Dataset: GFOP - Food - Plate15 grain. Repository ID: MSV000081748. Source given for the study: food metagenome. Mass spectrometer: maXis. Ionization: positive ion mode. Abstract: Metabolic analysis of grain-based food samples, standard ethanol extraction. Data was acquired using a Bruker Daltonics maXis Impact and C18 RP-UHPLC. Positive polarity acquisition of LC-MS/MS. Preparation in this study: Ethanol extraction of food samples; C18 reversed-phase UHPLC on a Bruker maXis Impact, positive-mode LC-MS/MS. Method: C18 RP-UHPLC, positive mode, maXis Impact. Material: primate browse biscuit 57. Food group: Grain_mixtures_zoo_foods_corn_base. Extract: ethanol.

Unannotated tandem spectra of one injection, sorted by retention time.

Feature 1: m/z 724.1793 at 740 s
380.2458; 0.18
389.2540; 0.18
409.2669; 0.29
438.2883; 0.27
438.7882; 0.17
447.2942; 0.20
467.3104; 0.28
496.3312; 0.22
505.3353; 0.20
525.3507; 0.18
679.4614; 0.21
706.1506; 1.00
706.4852; 0.92
706.8199; 0.48

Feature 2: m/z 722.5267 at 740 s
380.2470; 0.62
389.2531; 0.52
409.2675; 1.00
438.2880; 0.89
438.7909; 0.48
447.2938; 0.73
467.3098; 0.77
496.3303; 0.67
496.8342; 0.48
505.3357; 0.74
525.3531; 0.71
621.4202; 0.56
679.4633; 0.73
706.1452; 0.46

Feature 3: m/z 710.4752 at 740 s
706.1491; 0.02
706.4854; 0.15
706.8192; 1.00
707.1531; 0.79
707.4880; 0.43
707.8217; 0.13
708.1569; 0.04
708.4951; 0.01

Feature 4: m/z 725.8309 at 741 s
380.2448; 0.04
409.2667; 0.05
438.2874; 0.06
447.2925; 0.04
467.3094; 0.06
496.3302; 0.05
505.3341; 0.04
525.3495; 0.04
679.4617; 0.04
706.1491; 0.13
706.4833; 0.13
706.8178; 0.09
707.1558; 0.03
725.8312; 1.00

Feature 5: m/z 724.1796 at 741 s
380.2463; 0.47
389.2547; 0.44
409.2671; 0.58
438.2885; 0.72
447.2942; 0.49
467.3094; 0.67
496.3302; 0.72
505.3341; 0.53
525.3511; 0.40
621.4230; 0.40
679.4604; 0.39
706.1474; 1.00
706.4863; 1.00
706.8192; 0.44

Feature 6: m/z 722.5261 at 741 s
380.2465; 0.63
389.2520; 0.54
409.2673; 0.92
438.2888; 0.98
447.2937; 0.79
467.3093; 1.00
496.3304; 0.92
496.8318; 0.52
505.3356; 0.59
525.3499; 0.58
554.3716; 0.52
563.3776; 0.54
621.4187; 0.60
679.4599; 0.69

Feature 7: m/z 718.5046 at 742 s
117.0901; 0.47
186.1239; 0.42
380.2469; 0.53
389.2509; 0.53
409.2681; 0.76
438.2886; 1.00
438.7884; 0.43
447.2940; 0.70
467.3095; 0.79
467.8120; 0.48
496.3305; 0.62
505.3365; 0.73
525.3543; 0.51
563.3812; 0.46

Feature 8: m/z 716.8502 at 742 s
117.0902; 0.39
380.2466; 0.54
389.2520; 0.41
409.2669; 1.00
438.2892; 0.82
447.2910; 0.48
467.3092; 0.71
467.8111; 0.37
496.3314; 0.52
505.3370; 0.47
525.3496; 0.43
554.3701; 0.37
621.4184; 0.38
679.4609; 0.41

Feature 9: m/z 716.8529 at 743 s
117.0910; 0.60
175.1341; 0.55
186.1246; 0.48
380.2461; 0.70
389.2520; 0.49
409.2692; 0.95
438.2892; 0.94
438.7912; 0.46
447.2943; 1.00
467.3102; 0.89
496.3294; 0.70
505.3377; 0.63
525.3492; 0.54
679.4661; 0.49

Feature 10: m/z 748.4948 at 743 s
706.1472; 0.24
706.4843; 0.17
706.8160; 0.08
707.1484; 0.04
707.4783; 0.03
725.3839; 0.02
725.4964; 0.78
725.6725; 0.02
725.8311; 1.00
726.1672; 0.67
726.3589; 0.02
726.5007; 0.30
726.8340; 0.14
727.1646; 0.05

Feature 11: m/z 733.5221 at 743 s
117.0939; 0.22
175.1346; 0.16
409.2702; 0.15
447.2955; 0.21
706.1402; 0.14
706.4810; 0.39
707.1597; 0.83
707.4893; 0.34
707.8141; 0.24
730.4964; 0.16
730.8217; 0.62
731.1536; 1.00
731.4933; 0.66
731.8258; 0.27

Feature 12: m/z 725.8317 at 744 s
380.2467; 0.03
389.2526; 0.03
409.2663; 0.04
438.2891; 0.05
447.2939; 0.03
467.3098; 0.05
467.8111; 0.03
496.3304; 0.04
525.3523; 0.03
554.3720; 0.03
563.3776; 0.03
621.4198; 0.03
679.4619; 0.03
725.8315; 1.00

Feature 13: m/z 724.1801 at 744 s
380.2472; 0.52
389.2513; 0.52
409.2672; 0.84
438.2897; 1.00
438.7896; 0.53
447.2947; 0.71
467.3095; 0.95
496.3302; 1.00
505.3345; 0.64
525.3516; 0.72
554.3720; 0.54
563.3770; 0.59
621.4203; 0.59
679.4605; 0.68

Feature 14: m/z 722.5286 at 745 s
380.2465; 0.66
389.2514; 0.52
409.2670; 0.84
438.2894; 1.00
438.7907; 0.50
447.2944; 0.70
467.3098; 1.00
496.3321; 0.92
505.3362; 0.49
525.3508; 0.69
554.3738; 0.50
563.3755; 0.53
621.4218; 0.60
679.4629; 0.67

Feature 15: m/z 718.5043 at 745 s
117.0906; 0.55
380.2464; 0.64
389.2522; 0.67
409.2697; 0.83
438.2879; 0.99
447.2953; 0.95
467.3092; 1.00
496.3304; 0.88
505.3356; 0.61
525.3504; 0.65
554.3740; 0.53
563.3780; 0.63
621.4191; 0.59
679.4626; 0.54

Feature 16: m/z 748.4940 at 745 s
706.1519; 0.03
706.4867; 0.08
706.8143; 0.04
707.1492; 0.02
725.4973; 0.78
725.8315; 1.00
725.9563; 0.01
726.1650; 0.76
726.2748; 0.02
726.5018; 0.34
726.8339; 0.11
727.1714; 0.05
727.5090; 0.01
745.5229; 0.01

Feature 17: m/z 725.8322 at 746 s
380.2470; 0.03
389.2517; 0.02
409.2676; 0.04
438.2884; 0.04
447.2942; 0.03
467.3094; 0.04
467.8106; 0.02
496.3296; 0.04
496.8319; 0.02
505.3362; 0.02
525.3499; 0.03
621.4199; 0.02
679.4625; 0.03
725.8316; 1.00

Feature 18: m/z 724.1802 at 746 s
380.2469; 0.57
389.2515; 0.50
409.2669; 0.80
438.2883; 0.95
447.2943; 0.70
467.3103; 1.00
467.8109; 0.47
496.3314; 0.79
505.3351; 0.62
525.3525; 0.68
554.3734; 0.47
563.3774; 0.52
621.4198; 0.59
679.4625; 0.69

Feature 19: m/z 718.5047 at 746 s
117.0910; 0.53
175.1331; 0.42
380.2453; 0.64
389.2510; 0.54
409.2670; 0.90
438.2882; 1.00
447.2930; 0.76
467.3078; 0.87
496.3308; 0.92
505.3365; 0.58
525.3506; 0.61
563.3763; 0.47
621.4183; 0.54
679.4611; 0.48

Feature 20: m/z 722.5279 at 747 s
380.2461; 0.60
389.2512; 0.52
409.2671; 0.85
438.2879; 1.00
447.2935; 0.69
467.3102; 0.93
467.8109; 0.47
496.3297; 0.89
505.3360; 0.56
525.3511; 0.69
554.3716; 0.51
563.3779; 0.45
621.4197; 0.56
679.4620; 0.71

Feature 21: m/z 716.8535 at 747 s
117.0908; 0.44
351.2252; 0.38
380.2465; 0.66
389.2528; 0.54
409.2684; 0.76
409.7712; 0.38
438.2885; 1.00
438.7885; 0.39
447.2935; 0.63
467.3082; 0.86
496.3300; 0.75
505.3357; 0.52
525.3525; 0.54
563.3764; 0.42

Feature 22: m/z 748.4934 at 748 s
706.1519; 0.02
706.4821; 0.02
725.4973; 0.78
725.5895; 0.01
725.8309; 1.00
726.0372; 0.01
726.1657; 0.66
726.5004; 0.36
726.8311; 0.12
727.1640; 0.04
727.5132; 0.02
744.8368; 0.01
745.1771; 0.01

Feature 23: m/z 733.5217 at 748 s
186.1225; 0.12
447.2972; 0.16
467.3060; 0.11
505.3353; 0.12
525.3541; 0.12
563.3772; 0.12
621.4199; 0.15
679.4540; 0.28
680.4609; 0.13
730.5070; 0.11
730.8182; 0.59
731.1548; 1.00
731.4899; 0.80
731.8193; 0.24

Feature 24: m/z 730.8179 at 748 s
563.3737; 0.07
621.4186; 0.05
679.4627; 0.05
706.1489; 0.10
706.4824; 0.10
706.8188; 0.09
725.8308; 0.06
726.1635; 0.07
726.4962; 0.12
726.8328; 0.34
727.1686; 1.00
727.5021; 0.45
727.8381; 0.18
730.8237; 0.16

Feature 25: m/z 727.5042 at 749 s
380.2466; 0.01
409.2670; 0.02
438.2883; 0.02
447.2936; 0.01
467.3102; 0.02
467.8111; 0.01
496.3292; 0.02
496.8330; 0.01
525.3511; 0.02
554.3727; 0.01
679.4609; 0.02
725.4965; 0.82
725.8312; 1.00
727.5020; 0.01

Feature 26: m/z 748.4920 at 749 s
706.8132; 0.01
725.4966; 0.74
725.7073; 0.01
725.8315; 1.00
726.0790; 0.02
726.1653; 0.66
726.5003; 0.32
726.8358; 0.15
727.1677; 0.04
727.4972; 0.02
744.8438; 0.01
745.1693; 0.01
745.5130; 0.01

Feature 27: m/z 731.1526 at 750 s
99.0808; 0.11
175.1318; 0.14
447.2948; 0.13
505.3341; 0.22
563.3699; 0.15
621.4193; 0.15
679.4692; 0.20
706.8112; 0.12
726.5019; 0.12
726.8306; 0.18
727.1702; 0.51
727.5010; 1.00
727.8362; 0.34
731.1555; 0.69

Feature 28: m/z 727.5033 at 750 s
389.2507; 0.01
409.2668; 0.02
438.2876; 0.02
438.7896; 0.01
447.2937; 0.01
467.3094; 0.02
467.8113; 0.01
496.3307; 0.02
496.8326; 0.01
525.3508; 0.02
554.3723; 0.01
679.4610; 0.02
725.4963; 0.83
725.8310; 1.00

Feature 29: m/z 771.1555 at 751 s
725.3672; 0.02
725.4978; 0.82
725.8314; 1.00
726.0073; 0.01
726.1649; 0.58
726.4996; 0.34
726.7488; 0.01
726.8342; 0.16
727.1675; 0.05
745.1859; 0.02
768.8587; 0.05
769.1848; 0.04
769.4764; 0.01
769.5230; 0.02

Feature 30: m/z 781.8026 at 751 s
380.2431; 0.01
496.8297; 0.01
725.3168; 0.02
725.4952; 0.73
725.7280; 0.01
725.8300; 1.00
726.0668; 0.02
726.1652; 0.63
726.4990; 0.30
726.7476; 0.01
726.8367; 0.12
727.1692; 0.04

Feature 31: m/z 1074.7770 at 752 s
117.0906; 0.67
157.1210; 0.43
175.1326; 0.74
307.2645; 0.67
505.3341; 0.71
563.3763; 0.53
621.4190; 0.69
679.4645; 0.73
737.5064; 1.00
795.5441; 0.77
853.5921; 0.56
911.6299; 0.57
969.6699; 0.44
1074.7701; 0.95

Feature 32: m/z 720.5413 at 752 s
380.2461; 0.60
389.2515; 0.42
409.2666; 0.83
438.2881; 1.00
447.2937; 0.64
467.3089; 0.97
467.8110; 0.46
496.3302; 0.82
505.3351; 0.52
525.3506; 0.64
554.3712; 0.49
563.3765; 0.45
621.4197; 0.43
679.4609; 0.53

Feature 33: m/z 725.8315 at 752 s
380.2461; 0.02
409.2675; 0.03
438.2881; 0.04
447.2938; 0.02
467.3093; 0.04
467.8109; 0.02
496.3308; 0.03
505.3353; 0.02
525.3508; 0.03
554.3726; 0.02
563.3770; 0.02
621.4183; 0.02
679.4620; 0.03
725.8314; 1.00

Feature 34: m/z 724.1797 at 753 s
380.2465; 0.62
389.2516; 0.55
409.2672; 0.87
438.2884; 0.99
447.2925; 0.69
467.3085; 1.00
467.8115; 0.49
496.3299; 0.90
505.3346; 0.64
525.3510; 0.69
554.3716; 0.52
563.3766; 0.58
621.4186; 0.64
679.4609; 0.74

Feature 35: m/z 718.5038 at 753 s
117.0911; 0.49
175.1334; 0.42
380.2463; 0.64
389.2523; 0.52
409.2661; 0.86
438.2877; 0.95
447.2937; 0.69
467.3091; 1.00
496.3302; 0.79
505.3360; 0.64
525.3511; 0.65
563.3770; 0.55
621.4198; 0.47
679.4617; 0.50

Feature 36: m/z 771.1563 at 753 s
725.4955; 0.95
725.8325; 1.00
725.9748; 0.02
726.0797; 0.03
726.1660; 0.80
726.5022; 0.31
726.7624; 0.03
726.8377; 0.14
727.1577; 0.03
768.8514; 0.04
769.1897; 0.04
769.5200; 0.07

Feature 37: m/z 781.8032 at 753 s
725.0528; 0.01
725.4963; 0.72
725.8310; 1.00
726.0084; 0.02
726.0656; 0.01
726.1644; 0.60
726.4993; 0.33
726.8372; 0.13
727.1712; 0.04
727.5072; 0.02
778.8190; 0.01

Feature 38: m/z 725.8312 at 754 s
380.2467; 0.02
409.2672; 0.03
438.2877; 0.03
447.2933; 0.02
467.3094; 0.04
467.8104; 0.02
496.3302; 0.03
505.3352; 0.02
525.3515; 0.02
554.3717; 0.02
563.3776; 0.02
621.4196; 0.02
679.4620; 0.03
725.8313; 1.00

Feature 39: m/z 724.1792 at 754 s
380.2471; 0.55
389.2513; 0.53
409.2676; 0.84
438.2882; 1.00
447.2933; 0.76
467.3090; 0.96
467.8108; 0.50
496.3305; 0.87
505.3360; 0.61
525.3516; 0.79
554.3745; 0.49
563.3776; 0.59
621.4195; 0.66
679.4611; 0.75

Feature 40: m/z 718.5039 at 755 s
117.0906; 0.43
380.2465; 0.60
389.2514; 0.48
409.2673; 0.80
438.2879; 1.00
447.2938; 0.76
467.3082; 0.90
496.3298; 0.69
505.3346; 0.53
525.3521; 0.61
554.3704; 0.43
563.3766; 0.47
621.4195; 0.43
679.4615; 0.54

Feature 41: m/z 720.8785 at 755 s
380.2459; 0.60
389.2519; 0.46
409.2667; 0.83
438.2875; 0.94
447.2934; 0.63
467.3092; 1.00
467.8104; 0.49
496.3298; 0.88
505.3355; 0.49
525.3508; 0.74
554.3721; 0.52
563.3765; 0.44
621.4193; 0.50
679.4615; 0.56

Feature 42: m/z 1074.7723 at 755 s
99.0802; 0.63
117.0910; 0.82
175.1335; 0.68
307.2646; 0.57
563.3756; 0.54
621.4190; 0.79
679.4638; 0.75
737.4995; 0.89
795.5403; 0.79
853.5858; 0.81
854.5892; 0.48
911.6273; 0.95
969.6743; 0.51
1074.7711; 1.00

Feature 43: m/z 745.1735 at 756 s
117.0919; 0.02
409.2698; 0.03
438.2887; 0.02
447.2927; 0.02
467.3101; 0.02
496.3321; 0.03
725.4954; 0.94
725.8311; 1.00
726.1650; 0.57
726.4980; 0.26
726.8333; 0.09
727.1628; 0.02
737.5077; 0.02
745.1770; 0.30

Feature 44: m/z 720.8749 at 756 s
380.2470; 0.64
389.2518; 0.47
409.2668; 0.94
438.2883; 1.00
447.2935; 0.70
467.3091; 1.00
467.8104; 0.50
496.3294; 0.91
505.3350; 0.54
525.3508; 0.74
554.3714; 0.58
563.3763; 0.44
621.4191; 0.51
679.4611; 0.55

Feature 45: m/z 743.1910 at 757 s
380.2425; 0.05
409.2661; 0.07
438.2929; 0.05
447.2952; 0.08
467.3085; 0.06
496.3308; 0.05
505.3401; 0.04
525.3439; 0.05
679.4563; 0.05
725.4964; 0.95
725.8312; 1.00
726.1665; 0.51
726.4957; 0.12
737.5007; 0.05

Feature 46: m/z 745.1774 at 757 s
409.2700; 0.05
438.2874; 0.06
447.2926; 0.04
467.3087; 0.05
496.3289; 0.05
525.3521; 0.05
554.3715; 0.03
725.4957; 0.97
725.8309; 1.00
726.1659; 0.64
726.4977; 0.28
726.8357; 0.09
737.4961; 0.04
745.1783; 0.63

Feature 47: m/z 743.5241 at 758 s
117.0886; 0.08
380.2481; 0.06
389.2481; 0.07
409.2693; 0.11
438.2856; 0.08
447.2920; 0.06
467.3076; 0.09
505.3351; 0.05
679.4622; 0.07
725.4981; 0.94
725.8325; 1.00
726.1661; 0.57
726.4982; 0.16
737.5071; 0.07

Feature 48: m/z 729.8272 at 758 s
725.4983; 0.02
725.8302; 0.16
726.1650; 1.00
726.4995; 0.68
726.8337; 0.33
727.1691; 0.10
727.5017; 0.03

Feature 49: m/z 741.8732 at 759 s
380.2475; 0.53
409.2655; 0.67
438.2878; 0.69
438.7870; 0.44
447.2943; 0.56
467.3076; 1.00
467.8109; 0.46
496.3254; 0.51
505.3347; 0.44
525.3474; 0.55
554.3738; 0.47
679.4531; 0.40
725.4979; 0.50
737.5001; 0.45

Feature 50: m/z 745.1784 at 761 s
380.2461; 0.04
409.2675; 0.07
438.2860; 0.05
438.7914; 0.04
467.3095; 0.06
496.3291; 0.05
525.3508; 0.05
679.4615; 0.04
725.4967; 0.25
725.8311; 0.23
726.1664; 0.14
726.5024; 0.08
737.5076; 0.04
745.1781; 1.00

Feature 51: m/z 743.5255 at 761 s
389.2505; 0.23
409.2685; 0.33
438.2891; 0.36
447.2942; 0.31
467.3103; 0.36
496.3304; 0.34
505.3361; 0.23
525.3504; 0.24
563.3765; 0.24
679.4602; 0.30
725.4954; 1.00
725.8317; 0.88
726.1652; 0.35
737.5061; 0.24

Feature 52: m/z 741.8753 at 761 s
380.2452; 0.52
389.2508; 0.53
409.2668; 1.00
438.2891; 0.69
447.2940; 0.53
467.3087; 0.85
467.8118; 0.53
496.3301; 0.87
505.3337; 0.49
525.3562; 0.58
525.8505; 0.42
554.3735; 0.41
679.4613; 0.57
737.5003; 0.57

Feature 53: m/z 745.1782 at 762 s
380.2453; 0.04
409.2684; 0.06
438.2894; 0.06
447.2957; 0.05
467.3075; 0.06
496.3297; 0.06
525.3516; 0.05
554.3710; 0.03
725.4980; 0.11
725.8325; 0.13
726.1665; 0.08
726.4973; 0.04
737.5043; 0.04
745.1786; 1.00

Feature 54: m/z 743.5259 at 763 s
380.2459; 0.53
409.2628; 0.68
438.2883; 0.98
438.7887; 0.54
447.2933; 0.60
467.3096; 1.00
496.3305; 0.85
496.8332; 0.52
505.3323; 0.60
525.3486; 0.66
679.4620; 0.56
725.4964; 1.00
725.8315; 0.90
737.5023; 0.84

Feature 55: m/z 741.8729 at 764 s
380.2458; 0.48
389.2514; 0.46
409.2673; 0.78
438.2875; 1.00
447.2946; 0.46
467.3086; 0.91
467.8106; 0.45
496.3301; 0.84
496.8328; 0.50
505.3368; 0.52
525.3510; 0.59
554.3708; 0.56
679.4623; 0.48
737.5024; 0.61

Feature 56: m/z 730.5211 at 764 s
117.0909; 0.05
157.1202; 0.05
233.1741; 0.04
389.2538; 0.04
505.3368; 0.05
563.3729; 0.07
621.4148; 0.04
725.8276; 0.05
726.1617; 0.06
726.4965; 0.20
726.8348; 1.00
727.1681; 0.49
727.5022; 0.15
727.8329; 0.04

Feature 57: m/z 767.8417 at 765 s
725.4946; 0.33
725.8267; 0.22
726.1609; 0.17
726.5118; 0.12
726.8338; 0.06
744.8445; 1.00
745.0993; 0.08
745.1794; 0.94
745.5112; 0.74
745.8474; 0.32
746.1793; 0.24
746.5118; 0.05
764.5280; 0.04

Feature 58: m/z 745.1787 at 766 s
380.2462; 0.04
409.2659; 0.05
438.2881; 0.06
447.2932; 0.04
467.3093; 0.07
467.8092; 0.03
496.3301; 0.05
496.8315; 0.03
525.3512; 0.05
554.3709; 0.04
563.3771; 0.03
679.4624; 0.04
737.5040; 0.04
745.1782; 1.00

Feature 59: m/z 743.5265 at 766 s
380.2461; 0.63
409.2677; 0.99
438.2888; 1.00
447.2935; 0.75
467.3100; 0.92
467.8109; 0.54
496.3304; 0.92
505.3355; 0.54
525.3521; 0.63
525.8526; 0.52
554.3719; 0.57
563.3781; 0.50
679.4612; 0.64
737.5024; 0.80

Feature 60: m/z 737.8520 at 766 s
117.0905; 0.48
380.2458; 0.57
389.2520; 0.56
409.2654; 0.75
438.2879; 1.00
447.2930; 0.74
467.3076; 0.82
496.3303; 0.65
505.3334; 0.54
525.3497; 0.61
554.3743; 0.56
563.3779; 0.45
621.4182; 0.43
679.4608; 0.47

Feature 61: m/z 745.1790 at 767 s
380.2465; 0.04
409.2664; 0.04
438.2884; 0.05
438.7907; 0.03
447.2943; 0.04
467.3087; 0.05
496.3307; 0.06
505.3353; 0.03
525.3512; 0.04
554.3698; 0.03
621.4208; 0.03
679.4609; 0.03
737.5041; 0.03
745.1783; 1.00

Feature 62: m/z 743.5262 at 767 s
380.2470; 0.65
389.2515; 0.49
409.2669; 0.91
438.2887; 0.87
447.2932; 0.67
467.3098; 1.00
496.3312; 0.86
505.3347; 0.51
525.3513; 0.77
554.3708; 0.52
563.3757; 0.51
621.4199; 0.54
679.4619; 0.62
737.5024; 0.66

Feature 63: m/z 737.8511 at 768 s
117.0910; 0.53
175.1317; 0.44
380.2459; 0.46
389.2525; 0.62
409.2678; 0.95
409.7668; 0.42
438.2884; 1.00
447.2941; 0.66
467.3080; 0.77
496.3289; 0.87
505.3349; 0.51
525.3488; 0.54
554.3727; 0.45
621.4197; 0.42

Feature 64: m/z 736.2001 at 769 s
117.0908; 0.61
380.2456; 0.76
389.2516; 0.45
409.2677; 0.84
438.2881; 0.96
447.2928; 0.71
467.3086; 1.00
467.8110; 0.50
496.3301; 0.88
496.8315; 0.40
505.3342; 0.55
525.3502; 0.70
554.3712; 0.42
621.4200; 0.40

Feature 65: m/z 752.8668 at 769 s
117.0898; 0.34
186.1248; 0.14
409.2693; 0.24
447.2924; 0.26
505.3368; 0.19
563.3718; 0.37
621.4227; 0.31
679.4654; 0.26
726.4976; 0.15
737.4984; 0.25
750.1677; 0.78
750.5018; 1.00
750.8411; 0.80
751.1682; 0.42

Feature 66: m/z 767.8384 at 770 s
117.0919; 0.02
744.8433; 1.00
745.1801; 0.99
745.5115; 0.68
745.8462; 0.36
746.1788; 0.18
746.5173; 0.07
746.6346; 0.02
746.8532; 0.02
764.1828; 0.03
764.5187; 0.05
765.5139; 0.02

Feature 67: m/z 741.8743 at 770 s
380.2463; 0.55
409.2668; 0.74
438.2879; 0.94
447.2930; 0.56
467.3089; 1.00
467.8108; 0.53
496.3303; 0.89
505.3333; 0.48
525.3509; 0.65
554.3729; 0.57
563.3765; 0.46
621.4185; 0.46
679.4604; 0.52
737.5031; 0.66

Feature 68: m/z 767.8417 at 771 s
621.4141; 0.02
725.4971; 0.02
744.7217; 0.02
744.8453; 0.81
745.1778; 1.00
745.2912; 0.02
745.5110; 0.69
745.6584; 0.02
745.8461; 0.36
746.1791; 0.18
746.5167; 0.04
764.1971; 0.02
764.5227; 0.04
764.8594; 0.02

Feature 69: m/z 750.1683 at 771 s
117.0912; 0.04
621.4219; 0.06
679.4490; 0.04
725.4952; 0.03
725.8321; 0.05
726.1665; 0.04
737.5073; 0.05
745.5147; 0.04
745.8466; 0.14
746.1824; 0.35
746.5143; 1.00
746.8480; 0.32
747.1790; 0.12
750.1646; 0.16

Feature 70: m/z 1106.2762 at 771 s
117.0892; 0.03
157.1194; 0.03
175.1341; 0.03
186.1232; 0.03
307.2643; 0.09
505.3347; 0.03
563.3742; 0.04
621.4175; 0.04
679.4573; 0.04
737.4879; 0.03
795.5362; 0.04
853.5895; 0.04
1103.7948; 0.05
1106.2703; 1.00

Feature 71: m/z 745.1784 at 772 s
380.2458; 0.03
409.2670; 0.03
438.2883; 0.04
447.2934; 0.03
467.3085; 0.05
467.8115; 0.02
496.3300; 0.04
505.3339; 0.02
525.3505; 0.04
554.3719; 0.03
621.4202; 0.02
679.4602; 0.03
737.5028; 0.03
745.1783; 1.00

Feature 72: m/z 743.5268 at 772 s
380.2458; 0.53
409.2670; 0.74
438.2880; 0.87
438.7897; 0.50
447.2931; 0.74
467.3087; 1.00
496.3304; 0.91
496.8319; 0.49
505.3355; 0.53
525.3513; 0.76
554.3707; 0.57
621.4197; 0.56
679.4609; 0.67
737.5032; 0.73

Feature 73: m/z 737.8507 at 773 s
117.0904; 0.62
175.1320; 0.48
380.2454; 0.56
389.2506; 0.58
409.2664; 0.85
438.2878; 0.97
447.2937; 0.67
467.3088; 1.00
496.3293; 0.91
505.3346; 0.61
525.3502; 0.64
554.3718; 0.53
563.3764; 0.50
679.4592; 0.48

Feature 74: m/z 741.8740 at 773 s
380.2465; 0.55
389.2515; 0.45
409.2668; 0.73
438.2869; 0.84
447.2935; 0.59
467.3088; 1.00
467.8101; 0.47
496.3293; 0.83
505.3347; 0.45
525.3508; 0.71
554.3715; 0.50
621.4182; 0.48
679.4604; 0.52
737.5041; 0.64

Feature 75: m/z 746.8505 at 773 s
409.2660; 0.02
438.2884; 0.02
438.7898; 0.02
447.2942; 0.02
467.3084; 0.03
467.8111; 0.02
496.3304; 0.03
525.3499; 0.02
525.8521; 0.02
554.3712; 0.02
679.4593; 0.02
737.5023; 0.02
744.8430; 0.82
745.1778; 1.00

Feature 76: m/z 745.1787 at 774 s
380.2455; 0.02
409.2667; 0.04
438.2883; 0.04
447.2940; 0.03
467.3087; 0.05
467.8105; 0.02
496.3294; 0.04
505.3342; 0.02
525.3502; 0.04
554.3711; 0.03
621.4182; 0.02
679.4613; 0.03
737.5031; 0.03
745.1776; 1.00

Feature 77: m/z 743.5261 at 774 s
380.2466; 0.52
409.2663; 0.83
438.2873; 0.95
447.2932; 0.65
467.3089; 1.00
467.8107; 0.50
496.3302; 0.93
505.3349; 0.52
525.3501; 0.77
554.3719; 0.62
563.3772; 0.53
621.4179; 0.55
679.4608; 0.62
737.5024; 0.80

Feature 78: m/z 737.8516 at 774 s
117.0909; 0.53
380.2468; 0.68
389.2512; 0.52
409.2671; 0.90
438.2884; 0.96
447.2930; 0.72
467.3096; 1.00
496.3295; 0.89
505.3351; 0.66
525.3490; 0.65
554.3718; 0.47
563.3755; 0.48
621.4184; 0.50
679.4611; 0.52

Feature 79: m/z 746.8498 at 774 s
409.2673; 0.02
438.2874; 0.02
438.7901; 0.02
447.2939; 0.01
467.3082; 0.03
467.8100; 0.01
496.3295; 0.02
496.8313; 0.01
525.3497; 0.02
554.3703; 0.02
679.4594; 0.02
737.5028; 0.02
744.8432; 0.79
745.1781; 1.00

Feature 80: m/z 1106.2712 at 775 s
157.1242; 0.03
175.1331; 0.03
215.1467; 0.03
307.2638; 0.07
447.2946; 0.03
621.4203; 0.03
679.4577; 0.04
737.5029; 0.04
795.5433; 0.03
853.5870; 0.04
911.6253; 0.05
969.6737; 0.03
1103.7898; 0.04
1106.2733; 1.00

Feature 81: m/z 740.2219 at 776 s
380.2466; 0.57
389.2516; 0.44
409.2666; 0.77
438.2883; 1.00
438.7896; 0.44
447.2933; 0.58
467.3090; 0.97
467.8107; 0.46
496.3306; 0.81
505.3356; 0.44
525.3510; 0.72
554.3717; 0.55
679.4606; 0.48
737.5037; 0.50

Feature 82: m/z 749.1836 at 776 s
744.8430; 0.02
745.1778; 0.17
745.5129; 1.00
745.8472; 0.69
746.1816; 0.32
746.5166; 0.10
746.8519; 0.03
747.1838; 0.01

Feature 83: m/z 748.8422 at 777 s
744.8434; 0.10
745.1780; 1.00
745.5126; 0.93
745.8474; 0.54
746.1818; 0.21
746.5172; 0.08
746.8506; 0.02

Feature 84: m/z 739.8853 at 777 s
380.2465; 0.55
389.2515; 0.44
409.2669; 0.81
438.2882; 1.00
438.7892; 0.44
447.2935; 0.60
467.3088; 0.97
467.8109; 0.46
496.3304; 0.86
505.3356; 0.48
525.3507; 0.71
554.3713; 0.51
679.4611; 0.47
737.5031; 0.54

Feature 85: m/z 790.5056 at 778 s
307.2636; 0.04
744.8438; 0.89
745.1778; 1.00
745.5119; 0.64
745.8445; 0.29
746.1835; 0.11
746.5185; 0.05
764.5363; 0.04
788.1844; 0.06
788.5372; 0.06
788.8702; 0.04

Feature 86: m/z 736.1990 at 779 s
117.0909; 0.56
380.2460; 0.66
389.2517; 0.42
409.2673; 0.88
438.2884; 1.00
438.7908; 0.45
447.2937; 0.70
467.3094; 0.93
467.8119; 0.46
496.3306; 0.80
505.3359; 0.54
525.3515; 0.63
554.3698; 0.40
563.3762; 0.40

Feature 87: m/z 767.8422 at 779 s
744.8431; 0.90
745.1774; 1.00
745.5118; 0.72
745.8463; 0.35
745.9840; 0.02
746.1797; 0.14
746.5155; 0.07
746.8497; 0.03
764.1921; 0.28
764.5245; 0.40
764.8592; 0.29
765.1916; 0.15
765.5261; 0.07
765.8674; 0.03

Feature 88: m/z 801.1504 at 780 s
409.2670; 0.02
744.7200; 0.01
744.8450; 0.81
744.9438; 0.01
745.0751; 0.01
745.1774; 1.00
745.2756; 0.02
745.3305; 0.01
745.3945; 0.01
745.5128; 0.68
745.6660; 0.02
745.8459; 0.31
746.1813; 0.08
746.5169; 0.04

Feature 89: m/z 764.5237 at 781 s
409.2696; 0.04
438.2885; 0.04
438.7906; 0.04
467.3069; 0.06
496.3253; 0.06
525.3519; 0.05
679.4623; 0.04
744.8434; 0.84
745.1780; 1.00
745.5134; 0.51
745.8467; 0.30
746.1825; 0.10
746.5110; 0.04
764.5255; 0.61

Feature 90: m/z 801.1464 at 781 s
307.2609; 0.01
380.2562; 0.02
744.8429; 0.88
745.0385; 0.02
745.1771; 1.00
745.3401; 0.01
745.5114; 0.79
745.6716; 0.01
745.8434; 0.38
746.1806; 0.16
746.2422; 0.01
746.5217; 0.05
746.8648; 0.02
798.3007; 0.01

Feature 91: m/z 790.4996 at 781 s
307.2642; 0.04
744.8448; 0.95
745.1789; 1.00
745.5125; 0.68
745.8441; 0.32
746.1842; 0.19
746.5121; 0.04
764.1885; 0.05
764.5306; 0.08
764.8486; 0.04
788.0224; 0.05
788.2039; 0.04
788.5297; 0.06
788.8643; 0.07
